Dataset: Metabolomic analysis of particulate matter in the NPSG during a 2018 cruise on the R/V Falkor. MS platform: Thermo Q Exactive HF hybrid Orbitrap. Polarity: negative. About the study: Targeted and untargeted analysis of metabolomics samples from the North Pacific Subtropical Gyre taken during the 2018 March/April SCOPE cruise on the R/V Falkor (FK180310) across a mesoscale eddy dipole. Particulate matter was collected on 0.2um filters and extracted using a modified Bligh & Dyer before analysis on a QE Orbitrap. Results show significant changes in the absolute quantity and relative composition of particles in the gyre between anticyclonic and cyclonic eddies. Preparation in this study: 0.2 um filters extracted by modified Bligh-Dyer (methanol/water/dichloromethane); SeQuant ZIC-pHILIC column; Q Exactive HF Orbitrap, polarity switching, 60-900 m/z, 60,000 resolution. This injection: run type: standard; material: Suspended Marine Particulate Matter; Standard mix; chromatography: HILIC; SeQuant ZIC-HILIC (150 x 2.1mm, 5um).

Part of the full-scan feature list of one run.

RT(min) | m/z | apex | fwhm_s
7.32 | 61.017 | 4.5e5 | 13
7.32 | 60.979 | 1.3e5 | 9
7.33 | 112.022 | 2.0e5 | 15
7.33 | 291.145 | 1.2e5 | 7
7.33 | 158.007 | 9.2e4 | 8
7.35 | 114.018 | 1.5e5 | 16
7.35 | 125.035 | 1.4e5 | 24
7.35 | 99.019 | 1.1e5 | 7
7.36 | 194.989 | 8.8e4 | 13
7.36 | 85.998 | 8.8e4 | 10
7.38 | 147.067 | 2.7e5 | 4
7.38 | 93.008 | 2.1e5 | 4
7.38 | 66.009 | 2.0e5 | 8
7.38 | 121.040 | 1.8e5 | 14
7.38 | 198.078 | 1.6e5 | 13
7.38 | 60.974 | 1.6e5 | 15
7.38 | 117.091 | 1.2e5 | 13
7.38 | 173.977 | 1.0e5 | 12
7.41 | 273.099 | 1.1e5 | 10
7.44 | 61.003 | 2.5e5 | 11
7.44 | 256.947 | 1.6e5 | 10
7.44 | 335.171 | 8.3e4 | 10
7.45 | 89.023 | 1.2e5 | 12
7.45 | 185.154 | 9.7e4 | 15
7.45 | 171.102 | 9.2e4 | 7
7.47 | 60.974 | 1.6e5 | 20
7.50 | 245.103 | 1.2e5 | 22
7.51 | 227.342 | 1.7e5 | 19
7.51 | 307.140 | 8.2e4 | 15
7.53 | 333.156 | 8.9e4 | 12
7.53 | 174.940 | 7.4e4 | 8
7.53 | 256.236 | 7.3e4 | 10
7.54 | 187.062 | 1.7e5 | 22
7.54 | 217.108 | 1.5e5 | 25
7.54 | 157.015 | 1.1e5 | 21
7.54 | 191.093 | 9.4e4 | 19
7.56 | 206.952 | 1.0e5 | 11
7.57 | 149.046 | 1.3e5 | 8
7.57 | 202.073 | 1.3e5 | 18
7.57 | 107.933 | 1.1e5 | 33
7.57 | 190.073 | 1.1e5 | 25
7.57 | 199.097 | 7.2e4 | 6
7.59 | 227.340 | 1.7e5 | 22
7.59 | 317.161 | 1.1e5 | 15
7.60 | 61.008 | 1.1e5 | 7
7.62 | 135.944 | 2.8e5 | 25
7.62 | 90.009 | 2.5e5 | 18
7.62 | 105.959 | 1.7e5 | 41
7.62 | 133.040 | 1.5e5 | 28
7.62 | 346.872 | 1.3e5 | 47
7.62 | 161.046 | 8.2e4 | 9
7.62 | 113.060 | 7.0e4 | 10
7.63 | 136.979 | 7.0e4 | 8
7.65 | 102.055 | 3.0e5 | 11
7.65 | 121.040 | 1.0e5 | 5
7.65 | 136.076 | 9.5e4 | 9
7.65 | 85.998 | 7.3e4 | 9
7.66 | 201.113 | 1.1e5 | 12
7.66 | 152.970 | 9.8e4 | 11
7.66 | 89.023 | 7.3e4 | 7
7.68 | 148.051 | 4.1e5 | 21
7.68 | 150.066 | 3.1e5 | 14
7.68 | 184.062 | 1.8e5 | 14
7.68 | 119.024 | 1.5e5 | 12
7.68 | 134.071 | 1.5e5 | 14
7.68 | 99.019 | 1.4e5 | 21
7.68 | 108.019 | 1.3e5 | 18
7.68 | 165.077 | 1.2e5 | 11
7.68 | 154.947 | 9.3e4 | 17
7.68 | 133.059 | 8.1e4 | 7
7.69 | 256.236 | 6.0e4 | 6
7.71 | 130.040 | 4.6e5 | 11
7.71 | 171.067 | 4.5e5 | 8
7.71 | 118.040 | 4.5e5 | 11
7.71 | 157.051 | 4.4e5 | 10
7.71 | 134.035 | 3.5e5 | 24
7.71 | 146.071 | 2.3e5 | 34
7.71 | 162.066 | 2.2e5 | 20
7.71 | 198.078 | 1.8e5 | 10
7.71 | 172.062 | 1.8e5 | 20
7.71 | 96.056 | 1.3e5 | 24
7.71 | 213.089 | 1.2e5 | 14
7.71 | 97.065 | 9.6e4 | 26
7.72 | 173.082 | 1.7e5 | 28
7.72 | 141.965 | 1.3e5 | 14
7.72 | 158.007 | 9.5e4 | 6
7.72 | 158.046 | 7.4e4 | 6
7.74 | 312.028 | 3.4e5 | 22
7.74 | 80.964 | 3.1e5 | 21
7.74 | 229.108 | 1.1e5 | 10
7.74 | 171.102 | 1.0e5 | 9
7.75 | 225.089 | 9.6e4 | 7
7.75 | 263.114 | 9.0e4 | 14
7.77 | 121.051 | 4.6e5 | 23
7.77 | 92.024 | 3.8e5 | 22
7.77 | 147.067 | 3.1e5 | 11
7.77 | 186.078 | 2.8e5 | 23
7.77 | 111.055 | 2.7e5 | 15
7.77 | 125.035 | 1.7e5 | 15
7.77 | 149.046 | 1.5e5 | 9
7.78 | 65.997 | 2.7e5 | 22
7.78 | 137.035 | 1.1e5 | 6
7.78 | 96.008 | 8.1e4 | 11
7.80 | 117.091 | 1.0e5 | 13
7.83 | 125.899 | 2.0e5 | 14
7.83 | 60.978 | 1.1e5 | 8
7.84 | 60.957 | 2.6e5 | 18
7.84 | 174.974 | 1.1e5 | 16
7.86 | 89.023 | 1.1e5 | 11
7.87 | 82.040 | 3.8e5 | 5
7.87 | 61.027 | 2.8e5 | 42
7.87 | 66.009 | 2.1e5 | 19
7.87 | 220.179 | 1.0e5 | 9
7.89 | 92.024 | 3.4e5 | 5
7.89 | 217.108 | 8.4e4 | 6
7.90 | 61.009 | 1.3e5 | 21
7.93 | 233.103 | 1.6e5 | 63
7.93 | 171.102 | 1.4e5 | 10
7.93 | 284.268 | 1.1e5 | 9
7.93 | 214.080 | 8.9e4 | 11
7.95 | 227.342 | 1.8e5 | 5
7.95 | 117.091 | 1.0e5 | 18
7.95 | 155.071 | 6.4e4 | 8
7.98 | 348.870 | 9.4e4 | 14
7.98 | 60.016 | 9.0e4 | 5
7.99 | 61.003 | 2.8e5 | 10
7.99 | 115.039 | 1.4e5 | 57
8.02 | 60.974 | 1.5e5 | 34
8.04 | 227.339 | 1.7e5 | 22
8.05 | 146.024 | 7.4e4 | 9
8.07 | 213.149 | 1.4e5 | 38
8.09 | 60.870 | 3.7e5 | 5
8.09 | 245.103 | 1.2e5 | 23
8.09 | 149.962 | 6.3e4 | 6
8.10 | 68.013 | 5.0e5 | 4
8.13 | 333.156 | 9.4e4 | 7
8.16 | 173.977 | 9.8e4 | 14
8.18 | 146.071 | 1.9e5 | 20
8.18 | 210.078 | 9.7e4 | 9
8.19 | 61.009 | 1.3e5 | 41
8.19 | 141.965 | 9.3e4 | 32
8.21 | 136.051 | 5.0e5 | 8
8.21 | 163.062 | 4.7e5 | 7
8.21 | 122.035 | 4.7e5 | 6
8.21 | 82.040 | 4.5e5 | 9
8.21 | 123.055 | 4.4e5 | 11
8.21 | 99.019 | 1.5e5 | 15
8.21 | 60.979 | 1.4e5 | 5
8.21 | 171.102 | 1.2e5 | 23
8.21 | 125.035 | 1.1e5 | 18
8.21 | 200.094 | 1.1e5 | 7
8.21 | 116.024 | 1.1e5 | 13
8.21 | 293.176 | 7.9e4 | 10
8.22 | 111.055 | 2.8e5 | 6
8.22 | 98.024 | 2.7e5 | 7
8.22 | 110.035 | 2.4e5 | 24
8.22 | 114.019 | 1.7e5 | 20
8.22 | 174.974 | 1.1e5 | 17
8.22 | 129.091 | 1.0e5 | 24
8.22 | 101.034 | 9.5e4 | 10
8.25 | 118.040 | 4.7e5 | 11
8.25 | 134.035 | 4.4e5 | 7
8.25 | 150.066 | 4.0e5 | 8
8.25 | 157.051 | 3.8e5 | 11
8.25 | 144.056 | 3.3e5 | 5
8.25 | 175.062 | 3.1e5 | 24
8.25 | 107.024 | 3.1e5 | 16
8.25 | 172.062 | 2.6e5 | 19
8.25 | 187.062 | 2.4e5 | 9
8.25 | 134.071 | 2.2e5 | 10
8.25 | 90.009 | 2.0e5 | 11
8.25 | 202.073 | 1.9e5 | 12
8.25 | 216.089 | 1.7e5 | 14
8.25 | 74.024 | 1.6e5 | 30
8.25 | 191.093 | 1.3e5 | 8
8.25 | 160.051 | 1.2e5 | 15
8.25 | 213.089 | 1.2e5 | 21
8.25 | 213.149 | 1.1e5 | 25
8.25 | 97.065 | 9.5e4 | 24
8.25 | 333.156 | 8.1e4 | 5
8.27 | 92.024 | 5.1e5 | 8
8.27 | 82.029 | 4.7e5 | 9
8.27 | 68.013 | 4.4e5 | 13
8.27 | 147.067 | 2.6e5 | 15
8.27 | 124.051 | 2.5e5 | 8
8.27 | 149.046 | 1.9e5 | 19
8.27 | 111.019 | 1.4e5 | 28
8.27 | 217.108 | 7.8e4 | 9
8.30 | 115.075 | 3.4e5 | 473
8.31 | 114.055 | 4.5e5 | 15
8.31 | 105.935 | 2.5e5 | 44
8.31 | 227.341 | 1.7e5 | 14
8.31 | 60.974 | 1.4e5 | 20
8.31 | 348.870 | 1.1e5 | 14
8.31 | 174.940 | 8.9e4 | 27
8.33 | 171.138 | 1.2e5 | 28
8.34 | 97.040 | 1.7e5 | 16
8.34 | 136.978 | 9.1e4 | 20
8.36 | 157.015 | 1.5e5 | 13
8.36 | 215.074 | 9.6e4 | 11
